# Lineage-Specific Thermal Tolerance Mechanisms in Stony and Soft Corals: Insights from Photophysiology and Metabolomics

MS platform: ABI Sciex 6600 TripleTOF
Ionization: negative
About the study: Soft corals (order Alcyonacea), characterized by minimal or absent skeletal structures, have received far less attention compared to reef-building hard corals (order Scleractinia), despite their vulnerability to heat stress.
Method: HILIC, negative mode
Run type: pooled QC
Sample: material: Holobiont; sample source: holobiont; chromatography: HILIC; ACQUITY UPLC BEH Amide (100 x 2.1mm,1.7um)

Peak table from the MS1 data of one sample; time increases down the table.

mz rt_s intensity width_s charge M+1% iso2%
712.328 188 2.1e4 4 1 31 -
143.070 188 1.9e4 5 - - -
726.379 188 1.5e4 4 - - -
229.154 188 1.4e4 4 1 13 -
650.393 188 1.3e4 4 1 32 -
524.272 188 1.1e4 3 1 30 -
423.284 188 1.0e4 4 - - -
537.325 188 9.5e3 4 - - -
552.580 188 8.5e3 4 1 32 -
655.356 188 7.6e3 3 - - -
639.480 188 6.7e3 4 - - -
1039.677 188 4.9e3 3 1 57 -
566.585 188 4.4e3 4 1 58 -
116.035 188 4.3e3 3 - - -
667.373 188 4.2e3 4 - - -
652.449 188 4.0e3 3 - - -
685.486 188 4.0e3 4 - - -
435.242 188 3.3e3 6 - - -
686.367 188 3.3e3 4 - - -
1053.723 188 2.2e3 3 - - -
557.333 188 4.2e4 3 - - -
741.371 188 3.7e4 3 1 37 -
755.423 188 3.3e4 3 1 43 -
500.273 188 2.2e4 4 - - -
409.232 188 1.6e4 3 1 19 -
989.686 188 1.5e4 4 1 57 14
975.633 188 1.4e4 3 1 50 -
413.273 188 1.2e4 10 1 19 -
1061.708 188 9.9e3 3 1 41 -
262.091 188 8.6e3 3 - - -
331.020 188 7.8e3 6 - - -
551.378 188 7.6e3 4 - - -
671.471 188 6.8e3 4 1 29 -
975.702 188 6.6e3 3 - - -
1075.755 188 6.4e3 3 - - -
394.122 188 6.3e3 5 - - -
320.115 188 5.6e3 3 - - -
239.090 188 4.0e3 7 - - -
444.288 188 3.9e3 8 - - -
573.188 188 3.5e3 4 - - -
